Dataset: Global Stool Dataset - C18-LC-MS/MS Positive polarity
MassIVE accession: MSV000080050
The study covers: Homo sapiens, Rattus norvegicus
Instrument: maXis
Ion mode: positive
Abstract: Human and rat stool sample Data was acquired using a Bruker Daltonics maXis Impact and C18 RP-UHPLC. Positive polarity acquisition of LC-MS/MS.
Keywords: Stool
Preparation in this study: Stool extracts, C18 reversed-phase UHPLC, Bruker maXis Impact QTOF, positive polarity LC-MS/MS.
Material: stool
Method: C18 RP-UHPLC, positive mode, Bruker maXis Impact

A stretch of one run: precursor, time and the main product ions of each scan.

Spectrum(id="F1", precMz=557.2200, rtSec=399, mz_array=np.array([124.0766,151.0739,195.0627,213.0710,269.1925,281.0989,283.1078,299.1096,323.2368,335.2386,343.1615,344.1713,353.2456,367.1340,367.2072,368.1413,385.1449,393.2820,453.1713,471.1855,555.3074,557.2206]), intensity_array=np.array([15,9,30,21,9,54,7,25,7,9,19,8,8,45,7,8,28,7,22,18,8,100]))

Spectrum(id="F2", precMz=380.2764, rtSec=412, mz_array=np.array([105.0680,125.0798,137.1372,151.0748,159.1186,163.0737,179.1074,182.0653,191.1058,221.1381,239.1752,250.1808,275.2011,287.1219,293.2298,299.1490,299.2201,342.1394,344.1942,346.2720,363.3008,380.2764]), intensity_array=np.array([6,6,6,10,6,8,6,5,5,5,5,5,7,6,6,6,5,5,7,19,18,100]))

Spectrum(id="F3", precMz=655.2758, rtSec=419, mz_array=np.array([163.0340,177.0554,205.0243,238.1084,239.2153,256.1239,286.1256,290.0953,302.1501,325.1559,339.2218,403.1806,438.2302,441.3524,471.2447,554.3126,572.7953,594.2752,596.2767,612.2626,638.3215,655.2722]), intensity_array=np.array([10,10,11,30,10,15,11,12,12,12,10,11,10,12,10,10,11,15,11,10,16,100]))

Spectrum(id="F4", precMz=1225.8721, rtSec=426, mz_array=np.array([337.2525,355.2653,356.2671,357.2699,373.2766,373.9069,374.2780,375.2795,391.2844,392.2867,781.5608,799.5725,800.5756,817.5850,818.5872,819.5881]), intensity_array=np.array([3,83,33,4,100,3,59,5,14,4,4,11,7,34,24,6]))

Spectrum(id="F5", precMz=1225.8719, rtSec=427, mz_array=np.array([337.2520,355.2644,356.2667,357.2690,373.2756,374.2776,375.2797,391.2846,392.2868,781.5597,799.5712,800.5753,817.5837,818.5864,819.5858]), intensity_array=np.array([3,75,21,2,100,38,4,9,2,2,7,3,27,13,3]))

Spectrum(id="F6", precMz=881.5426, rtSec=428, mz_array=np.array([245.1524,337.2507,339.2667,355.2629,356.2661,357.2778,358.2802,371.2567,373.2733,374.2760,375.2828,391.2832]), intensity_array=np.array([3,4,4,100,27,39,10,3,63,15,4,4]))

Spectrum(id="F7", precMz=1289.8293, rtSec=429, mz_array=np.array([337.2515,355.2625,356.2652,357.2764,373.2731,374.2763,375.2791,391.2825,781.5576,783.5706,799.5712,800.5722,817.5803,818.5837,819.5870]), intensity_array=np.array([2,60,14,8,100,24,4,9,2,2,5,3,18,10,3]))

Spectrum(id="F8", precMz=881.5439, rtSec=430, mz_array=np.array([337.2519,339.2657,355.2626,356.2651,357.2777,358.2809,371.2578,373.2729,374.2757,375.2823,391.2833]), intensity_array=np.array([4,4,100,24,39,12,3,63,18,4,4]))

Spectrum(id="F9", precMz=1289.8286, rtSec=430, mz_array=np.array([337.2512,355.2622,356.2650,357.2756,373.2733,374.2766,375.2790,391.2834,799.5736,800.5739,801.5832,817.5814,818.5861,819.5908]), intensity_array=np.array([2,53,14,7,100,25,4,7,6,3,3,16,9,3]))

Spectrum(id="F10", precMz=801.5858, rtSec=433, mz_array=np.array([213.1637,245.1526,319.2417,337.2529,353.2465,355.2624,356.2657,357.2726,371.2567,372.2608,373.2728,374.2756]), intensity_array=np.array([3,5,3,5,3,100,27,5,11,3,38,10]))

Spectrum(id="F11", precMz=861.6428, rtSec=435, mz_array=np.array([145.0992,271.2044,339.2664,355.2616,356.2657,357.2771,363.3037,373.2733,374.2739,381.3145,382.3174,399.3245,400.3282,401.3309,414.2980,415.3043,417.3356,418.3380,419.3432,432.3100,433.3113,435.3447]), intensity_array=np.array([3,3,4,33,10,12,4,19,6,32,9,100,26,7,26,13,99,29,5,8,5,8]))

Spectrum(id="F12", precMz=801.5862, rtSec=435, mz_array=np.array([159.1160,199.1460,213.1638,227.1411,245.1540,247.1712,319.2369,337.2509,338.2559,355.2628,356.2651,357.2722,371.2571,373.2732,374.2764]), intensity_array=np.array([2,2,2,2,4,2,3,5,4,100,24,5,5,39,8]))

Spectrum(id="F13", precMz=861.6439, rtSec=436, mz_array=np.array([253.1945,281.2260,339.2677,355.2621,356.2646,357.2735,363.3036,364.3087,373.2727,374.2760,381.3139,382.3170,399.3252,400.3278,401.3316,414.2981,415.3027,417.3358,418.3380,419.3409,432.3088,435.3445]), intensity_array=np.array([5,4,5,45,13,6,11,3,26,6,73,19,100,28,5,15,10,77,21,4,5,5]))

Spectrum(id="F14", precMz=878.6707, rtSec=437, mz_array=np.array([337.2508,355.2625,356.2650,357.2776,363.3020,373.2725,374.2746,381.3144,382.3168,391.2843,399.3246,400.3270,401.3310,413.3031,417.3349,418.3374,435.3464,453.3553,470.3823,471.3855,472.3006,475.3383]), intensity_array=np.array([6,100,20,38,6,75,17,60,19,8,84,19,8,10,93,26,8,12,71,16,6,11]))

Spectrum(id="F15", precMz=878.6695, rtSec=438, mz_array=np.array([325.2507,337.2507,343.2631,355.2625,356.2640,357.2770,358.2807,363.3049,373.2728,374.2754,381.3142,382.3185,399.3239,400.3286,417.3343,418.3406,435.3442,453.3567,454.3579,470.3821,471.3863,475.3378]), intensity_array=np.array([8,7,16,100,15,32,7,8,66,16,70,18,90,22,94,27,13,18,7,49,21,10]))

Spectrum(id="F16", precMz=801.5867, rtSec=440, mz_array=np.array([245.1535,337.2529,355.2629,356.2657,357.2754,373.2724,374.2754,375.2780]), intensity_array=np.array([3,6,100,25,8,38,11,2]))

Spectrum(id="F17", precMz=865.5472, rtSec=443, mz_array=np.array([149.1326,161.1286,163.1478,175.1463,189.1603,195.1355,221.1511,247.1703,321.2629,322.2606,339.2676,340.2690,355.2637,356.2665,357.2778,358.2803,359.2841,373.2739,375.2874,472.3016,473.3114,475.3385]), intensity_array=np.array([2,3,2,3,3,4,3,3,3,2,11,3,7,2,100,29,3,5,4,7,3,4]))

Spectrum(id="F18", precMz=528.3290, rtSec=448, mz_array=np.array([184.1018,186.0891,215.1739,255.2053,303.2345,361.1604,366.3441,401.2218,409.1758,409.2698,411.1978,411.2737,412.2083,431.2346,473.2879,488.2437,492.3140,510.3220,511.3300,526.2741,526.3072,528.3282]), intensity_array=np.array([8,5,5,9,5,5,5,6,5,5,9,6,6,8,6,5,5,6,13,5,5,100]))

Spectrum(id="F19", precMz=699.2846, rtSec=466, mz_array=np.array([126.0199,137.0265,159.1110,239.1663,307.8747,309.1452,311.2170,337.2407,343.1664,357.2729,381.1499,406.2746,422.2014,503.2389,562.2560,563.2632,564.2683,565.2653,576.2750,605.2661,627.2621,699.2839]), intensity_array=np.array([2,7,3,2,2,3,9,2,2,2,2,2,2,4,32,24,10,3,3,2,2,100]))

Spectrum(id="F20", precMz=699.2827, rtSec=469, mz_array=np.array([111.1164,135.1207,271.1402,305.2538,306.1783,307.1838,309.1960,310.2367,311.2223,337.2477,357.3076,373.2734,413.2673,414.2752,448.2569,486.2335,503.2527,562.2535,563.2631,564.2683,697.3478,699.2817]), intensity_array=np.array([4,4,4,5,4,8,9,4,6,4,4,5,8,4,4,5,5,20,19,4,5,100]))

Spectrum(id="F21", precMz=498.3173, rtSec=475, mz_array=np.array([105.0714,107.0874,108.0886,112.0760,129.0930,131.0867,145.1024,159.1202,161.1310,165.0901,177.1559,181.1038,205.1153,205.1503,241.1930,257.1842,344.1673,381.3106,398.2682,427.3260,449.2564,498.3157]), intensity_array=np.array([18,15,13,12,13,14,19,17,19,23,15,16,13,12,14,17,12,12,16,14,14,100]))

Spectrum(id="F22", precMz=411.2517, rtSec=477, mz_array=np.array([105.0689,121.0987,135.1183,137.1279,143.0847,145.1023,147.1169,159.1169,162.1373,171.1147,173.1341,209.1869,210.1388,211.1470,215.1792,233.1911,241.1959,251.1763,253.1945,269.1874,356.2610,411.2457]), intensity_array=np.array([24,19,22,30,20,37,30,26,21,24,21,20,29,21,44,19,19,24,20,29,21,100]))

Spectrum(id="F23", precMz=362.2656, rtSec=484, mz_array=np.array([107.0861,119.0857,121.1016,134.0474,135.1165,136.1382,138.1261,145.1060,147.1163,151.1000,161.1073,163.1422,178.1628,187.1482,191.0679,205.2350,214.1605,244.2062,249.1835,275.1607,303.2291,362.2653]), intensity_array=np.array([28,19,17,17,17,17,20,16,26,19,16,17,16,16,16,17,24,17,17,18,19,100]))

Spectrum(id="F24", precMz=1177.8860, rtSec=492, mz_array=np.array([339.2681,357.2817,357.8979,358.2830,359.2851,375.2897,376.2922,393.2996,785.5920]), intensity_array=np.array([6,100,3,55,5,27,5,3,4]))

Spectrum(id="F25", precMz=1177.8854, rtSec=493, mz_array=np.array([339.2679,357.2808,358.2826,359.2844,375.2895,376.2922]), intensity_array=np.array([5,100,39,4,15,3]))

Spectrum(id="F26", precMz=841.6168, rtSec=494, mz_array=np.array([267.2118,306.2786,349.2887,357.2778,358.2822,377.2835,395.2940,396.2968,397.3019,413.3046,414.3070,415.3106]), intensity_array=np.array([3,10,2,8,2,3,100,29,3,50,13,3]))

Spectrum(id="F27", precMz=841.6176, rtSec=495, mz_array=np.array([227.1782,267.2111,306.2792,307.2810,349.2899,357.2781,358.2805,377.2828,393.2782,395.2938,396.2967,397.3022,411.2895,413.3043,414.3070,449.2584]), intensity_array=np.array([2,3,11,2,2,11,3,2,4,100,27,5,7,45,11,3]))

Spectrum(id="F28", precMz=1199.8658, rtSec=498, mz_array=np.array([415.2820,416.2851,417.2868,433.2912,434.2943,807.5717,808.5746,809.5773]), intensity_array=np.array([100,26,4,11,3,13,9,2]))

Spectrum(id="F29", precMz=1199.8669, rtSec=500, mz_array=np.array([415.2817,416.2845,417.2870,433.2917,434.2946,807.5734,808.5756]), intensity_array=np.array([100,24,3,10,3,14,6]))

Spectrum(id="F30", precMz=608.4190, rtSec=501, mz_array=np.array([109.1007,135.1164,195.1372,201.1627,215.1791,243.2126,247.1690,275.1956,339.2663,357.2783,358.2821,359.2869,403.2668,413.2353,431.2461,432.2483,447.2407,449.2561,450.2587,451.2638,467.2671,468.2718]), intensity_array=np.array([5,6,7,4,5,4,9,6,6,100,30,5,5,12,32,7,6,51,12,6,16,6]))

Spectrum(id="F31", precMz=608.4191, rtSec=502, mz_array=np.array([135.1177,149.1311,195.1353,207.1358,215.1802,247.1697,249.1831,275.1992,357.2769,358.2823,359.2831,410.2562,413.2326,429.2289,431.2447,432.2523,447.2419,448.2425,449.2568,450.2610,465.2521,467.2680]), intensity_array=np.array([6,8,6,5,8,9,6,6,100,24,6,5,9,12,36,9,24,11,39,7,10,13]))

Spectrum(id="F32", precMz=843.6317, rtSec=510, mz_array=np.array([159.1165,213.1650,227.1812,241.1938,287.2010,355.2617,357.2772,358.2827,373.2753,379.2978,383.3300,395.2931,396.2951,397.3092,398.3124,399.3176,413.3046,414.3090,415.3200,416.3221,417.3255,455.3115]), intensity_array=np.array([4,4,2,2,3,4,13,2,2,3,3,13,5,100,33,4,11,5,66,20,4,3]))

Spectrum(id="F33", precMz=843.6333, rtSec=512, mz_array=np.array([159.1126,161.1336,199.1442,255.2088,355.2611,357.2775,358.2813,379.2961,393.2580,395.2939,396.2994,397.3098,398.3123,399.3164,413.3047,414.3099,415.3195,416.3210,417.3259,449.2839,450.2809,455.3113]), intensity_array=np.array([4,4,4,4,4,19,5,6,4,15,7,100,29,6,22,8,71,19,4,5,3,6]))

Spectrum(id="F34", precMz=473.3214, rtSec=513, mz_array=np.array([109.0973,139.1393,165.0909,199.1581,205.1198,214.1720,215.1826,255.0909,257.1055,273.1561,275.1209,276.1142,333.1715,337.2357,353.2274,358.3188,415.2754,429.2334,440.2253,447.2370,471.3058,473.3203]), intensity_array=np.array([12,10,22,10,13,12,14,10,15,10,14,10,10,13,10,11,12,12,10,12,56,100]))

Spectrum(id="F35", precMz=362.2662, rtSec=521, mz_array=np.array([98.9713,134.1003,135.0457,137.1582,143.0804,147.0326,164.9878,173.1338,177.1797,185.1332,187.0176,235.0281,241.1314,251.0688,260.8279,278.0931,311.0215,324.3169,337.2007,345.1638,347.1709,362.2636]), intensity_array=np.array([9,10,10,14,9,12,11,11,9,9,9,9,9,9,10,9,10,9,12,9,9,100]))

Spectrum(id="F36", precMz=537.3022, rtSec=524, mz_array=np.array([123.0652,161.1315,185.0397,187.7987,205.1210,205.1512,220.0710,233.0759,238.1499,245.0471,250.1259,276.1278,303.2743,337.2322,339.3099,383.3286,400.1757,401.3462,428.2514,437.2557,455.2678,537.3007]), intensity_array=np.array([5,6,7,6,6,6,5,6,6,12,6,6,5,7,7,9,6,8,6,8,7,100]))

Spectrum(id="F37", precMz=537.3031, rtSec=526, mz_array=np.array([119.0867,148.0026,161.0972,165.0570,165.0911,173.1286,175.1458,203.0534,205.1536,213.1727,221.1279,277.1890,295.1667,309.2154,313.1690,333.1719,341.2789,353.2076,359.3058,452.1711,494.3389,537.3040]), intensity_array=np.array([15,17,12,10,21,10,20,18,10,11,11,10,13,10,18,12,10,11,10,10,11,100]))

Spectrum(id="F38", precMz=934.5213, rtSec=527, mz_array=np.array([203.1396,242.1479,274.0832,313.2206,343.1349,359.2257,371.1384,399.2860,456.2242,459.3424,484.2247,485.2251,486.2419,498.3595,597.3026,598.3076,672.3557,683.4026,684.3353,728.4083,754.4437,826.4089]), intensity_array=np.array([28,25,28,25,30,28,100,24,38,25,78,27,29,28,76,31,23,23,29,25,23,26]))

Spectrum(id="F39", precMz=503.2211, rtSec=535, mz_array=np.array([165.0904,262.0868,264.1110,284.0752,286.1009,308.1083,311.0914,314.1195,326.1151,327.1199,339.1309,340.1347,364.1729,365.1773,367.1599,368.1585,382.1832,383.1851,384.1822,411.1834,485.2126,486.2131]), intensity_array=np.array([4,4,6,4,5,5,5,8,4,4,4,8,12,8,6,6,100,28,10,5,26,8]))

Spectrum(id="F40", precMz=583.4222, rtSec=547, mz_array=np.array([98.9871,118.0845,143.0873,145.0987,147.0687,148.0055,185.1169,253.1075,283.0138,293.1775,294.1872,311.1900,313.1881,313.2831,329.1979,329.2339,330.2004,331.7362,347.2108,348.2037,557.2938,583.4244]), intensity_array=np.array([12,11,12,11,11,15,11,12,11,22,15,64,17,12,100,13,25,14,41,13,12,17]))

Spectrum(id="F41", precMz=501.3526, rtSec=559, mz_array=np.array([117.0092,148.1267,153.1254,157.0984,161.1342,166.0845,205.8110,223.1515,227.0985,243.2072,261.0241,273.2979,279.1684,311.1936,412.1333,414.2788,421.2219,487.3852,499.3142,499.3321,499.3763,501.3539]), intensity_array=np.array([5,5,6,9,5,6,5,5,5,5,5,5,5,5,5,5,5,5,6,7,28,100]))

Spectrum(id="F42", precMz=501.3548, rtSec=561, mz_array=np.array([115.0544,135.0874,167.1038,171.0115,187.1510,219.0226,245.1298,248.0483,255.0659,262.1461,279.2249,321.2139,324.2921,337.2736,364.0426,403.2195,413.2673,441.1066,498.3603,499.3733,499.4373,501.3537]), intensity_array=np.array([3,4,4,4,4,4,4,4,4,4,4,4,4,4,4,4,8,5,4,27,5,100]))

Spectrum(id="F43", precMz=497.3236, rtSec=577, mz_array=np.array([95.0870,127.1516,132.0985,184.0693,187.0832,207.0533,247.1696,253.0796,255.2249,259.1725,294.8257,315.1371,337.2031,353.1781,355.2585,368.0929,374.2087,383.0738,437.2329,495.2974,495.3383,497.3242]), intensity_array=np.array([6,7,6,8,5,5,7,6,6,5,6,6,5,8,6,5,6,5,5,6,12,100]))

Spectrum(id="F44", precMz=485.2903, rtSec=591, mz_array=np.array([102.0671,124.0794,144.0776,149.0401,155.1066,165.0903,243.1142,247.2062,273.1106,277.1892,287.1505,313.2687,321.2353,335.1218,365.1851,395.7229,422.2057,470.3956,482.2776,482.7830,483.2935,485.2915]), intensity_array=np.array([9,8,8,8,8,11,8,14,8,7,9,8,8,11,8,8,7,9,25,13,9,100]))

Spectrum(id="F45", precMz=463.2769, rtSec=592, mz_array=np.array([121.0668,147.1148,151.0750,169.0960,175.1485,199.0933,205.1250,215.1859,227.1062,303.1429,309.1930,331.1832,353.2006,365.3181,382.1792,391.1982,419.2290,448.3377,451.2435,460.2691,460.7743,463.2794]), intensity_array=np.array([18,16,48,19,21,23,28,15,15,20,16,16,21,20,16,21,19,15,26,30,28,100]))

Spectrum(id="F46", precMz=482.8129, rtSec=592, mz_array=np.array([96.0898,104.1048,109.0996,121.0673,124.0794,135.0800,145.1027,177.1091,183.0963,207.0602,219.1432,227.2080,243.1142,247.2028,275.1511,287.1456,293.1667,301.1421,310.3213,313.2659,332.2258,363.1880]), intensity_array=np.array([41,40,40,59,40,100,41,49,40,45,43,63,42,62,93,54,43,42,40,50,43,57]))

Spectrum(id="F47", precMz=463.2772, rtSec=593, mz_array=np.array([119.0834,133.1021,146.1351,147.0820,151.0764,155.0695,177.1626,185.1148,191.1011,204.0693,218.0998,236.1113,241.1007,257.1303,303.1516,353.2018,381.1118,419.1734,451.3137,460.2672,460.7715,463.2743]), intensity_array=np.array([17,17,19,19,63,24,19,21,26,17,17,18,27,20,18,19,17,23,18,35,34,100]))

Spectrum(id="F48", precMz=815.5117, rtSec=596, mz_array=np.array([121.1061,131.0746,133.0861,179.1272,273.9027,291.2332,292.2334,319.2219,319.2538,353.1967,407.1766,428.1033,433.0652,448.6824,449.2931,468.7456,529.6452,616.3438,709.3693,812.5656,813.5713,815.5114]), intensity_array=np.array([2,2,2,2,2,2,2,2,2,2,1,2,2,2,1,1,2,2,2,2,2,100]))

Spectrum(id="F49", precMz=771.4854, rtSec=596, mz_array=np.array([65.9620,149.1663,156.0860,165.0877,216.9915,243.1296,261.2167,292.2347,321.2487,337.1957,410.3272,504.1454,527.3105,531.7653,533.2607,585.8134,717.2103,726.3206,741.8199,761.9730,768.5389,771.4857]), intensity_array=np.array([1,1,2,1,2,1,1,3,2,1,1,1,1,1,1,1,1,1,1,1,1,100]))

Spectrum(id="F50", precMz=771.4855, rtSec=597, mz_array=np.array([229.1326,235.0710,258.0428,292.2372,297.0549,301.2389,341.2093,351.2567,357.2798,377.2448,397.2344,409.2318,428.2392,462.6803,495.3164,500.1101,551.2894,633.1349,761.3284,765.5244,769.5309,771.4868]), intensity_array=np.array([1,1,2,1,2,2,2,1,2,2,2,1,2,2,2,1,2,1,1,2,2,100]))

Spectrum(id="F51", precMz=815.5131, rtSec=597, mz_array=np.array([133.0801,177.1129,205.1725,235.1687,247.2087,267.1582,274.2267,291.2324,293.0975,311.2953,353.1936,424.1520,433.3384,443.2257,484.2354,519.3347,532.3358,700.4401,718.3981,775.4282,805.3175,815.5124]), intensity_array=np.array([3,3,2,2,3,2,3,3,2,2,3,2,2,2,2,2,2,2,2,2,2,100]))

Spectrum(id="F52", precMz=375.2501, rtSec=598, mz_array=np.array([133.1017,134.9627,135.1191,137.1514,149.0221,149.1291,171.1191,196.1209,201.1607,212.1496,227.1780,228.1918,238.1714,243.0274,328.6991,331.2126,335.1901,347.2575,353.2011,355.2623,360.0486,375.2477]), intensity_array=np.array([15,12,13,11,25,18,14,13,18,13,11,13,11,12,15,15,18,12,14,26,12,100]))

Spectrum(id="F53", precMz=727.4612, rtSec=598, mz_array=np.array([133.0848,155.1040,163.1067,177.1149,185.1144,215.0867,292.2644,297.0598,301.1417,351.1575,353.1946,356.2643,361.2029,375.2489,397.2570,428.1158,431.2926,434.2360,673.1868,694.4138,725.3890,727.4601]), intensity_array=np.array([2,2,2,2,3,2,2,2,2,2,2,2,2,2,2,2,2,2,2,2,2,100]))

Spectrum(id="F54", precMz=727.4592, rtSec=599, mz_array=np.array([149.0256,165.0900,193.1261,268.1631,277.0867,279.0489,301.1510,319.2238,321.2675,336.0230,351.1606,369.1807,375.2466,423.1825,429.4907,433.2269,467.1550,478.2399,586.7475,707.4830,725.7319,727.4589]), intensity_array=np.array([2,3,2,2,2,2,3,3,2,2,3,2,4,3,2,2,2,2,2,3,3,100]))

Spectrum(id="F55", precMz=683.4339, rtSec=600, mz_array=np.array([141.0240,146.1110,149.1008,301.1350,327.1837,351.1764,353.2015,372.2002,375.2510,396.1858,403.1199,405.1906,407.3734,409.3135,419.2173,464.4352,502.2061,555.2123,643.2181,665.3140,681.4099,683.4332]), intensity_array=np.array([3,3,3,5,3,3,3,3,5,3,3,3,3,3,3,3,3,3,5,3,4,100]))

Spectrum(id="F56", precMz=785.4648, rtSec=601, mz_array=np.array([103.0350,133.0849,148.9576,191.0910,213.1582,226.1814,235.1199,251.0375,325.1230,341.1982,365.2647,389.1782,426.1971,434.2491,500.1455,503.3352,511.7612,637.8248,642.4416,649.3726,783.0766,785.4651]), intensity_array=np.array([2,2,2,2,2,2,2,2,3,3,3,2,2,2,3,2,2,2,2,2,3,100]))

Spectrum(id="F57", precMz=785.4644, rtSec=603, mz_array=np.array([164.0651,235.1197,271.1489,275.2400,292.1250,299.1483,303.2397,304.2374,334.2577,351.2609,367.2314,431.1548,482.1729,492.0656,528.5662,578.3083,611.1618,635.6480,659.4152,727.4621,782.5243,785.4644]), intensity_array=np.array([3,4,3,2,2,2,2,3,2,2,3,2,3,3,3,3,2,2,3,4,3,100]))

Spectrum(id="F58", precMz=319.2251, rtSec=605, mz_array=np.array([97.9930,161.1301,169.8749,172.0763,173.1392,174.1267,181.0800,187.1429,201.1297,211.1317,219.1344,233.1944,235.0710,238.1040,259.1684,271.2021,285.9679,287.9613,288.8288,299.1931,305.1299,319.2214]), intensity_array=np.array([6,7,10,7,8,6,6,7,8,7,7,9,8,7,7,8,7,8,8,7,11,100]))

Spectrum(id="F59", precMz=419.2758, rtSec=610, mz_array=np.array([105.0864,120.0889,123.1136,131.9316,153.1299,155.0098,155.0664,165.0916,171.0598,193.0044,195.0644,195.8648,216.1916,238.9849,255.1721,293.1387,335.1893,339.2136,353.1924,371.2112,382.1440,419.2755]), intensity_array=np.array([6,9,7,6,5,5,5,8,5,6,5,5,5,5,5,7,11,8,8,10,5,100]))

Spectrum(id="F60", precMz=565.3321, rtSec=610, mz_array=np.array([129.0660,142.9347,154.9828,156.0382,176.1494,223.1691,248.1765,267.1570,272.0045,302.8970,317.1809,353.1960,391.2002,393.9295,405.1535,443.2087,449.2703,507.3302,507.3728,508.3325,563.4163,565.3342]), intensity_array=np.array([3,3,3,3,2,3,3,3,3,3,3,3,3,3,3,3,3,14,4,4,3,100]))

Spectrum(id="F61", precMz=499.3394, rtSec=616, mz_array=np.array([103.0507,135.1128,136.1151,140.0673,145.0247,163.0306,163.1524,178.0462,215.1451,285.1779,323.2585,335.1706,339.2196,348.2880,362.2245,373.2862,397.1675,416.1947,463.3134,481.3273,497.3609,499.3426]), intensity_array=np.array([10,9,9,9,11,9,9,9,9,10,9,14,16,10,12,9,10,9,9,28,15,100]))

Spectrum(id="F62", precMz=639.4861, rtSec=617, mz_array=np.array([125.0933,313.2094,317.2085,319.2226,320.2274,321.2101,339.2192,339.2688,340.2268,341.2220,342.2095,345.2328,346.2248,346.2719,347.2703,355.1971,357.2311,358.2345,358.2849,375.2422,376.2440,639.4860]), intensity_array=np.array([4,5,8,36,9,28,96,7,17,6,4,4,4,22,6,7,100,23,4,27,12,16]))

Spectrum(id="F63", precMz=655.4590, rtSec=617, mz_array=np.array([174.9869,199.0014,271.0824,299.1135,331.2230,333.1748,335.1697,336.1807,337.1808,338.1844,339.1839,346.2721,353.1897,354.1937,355.1914,355.2350,356.1966,357.1969,371.1870,373.1982,653.3837,655.4589]), intensity_array=np.array([4,4,7,6,6,5,14,4,59,15,10,6,11,9,100,6,15,7,5,11,33,8]))
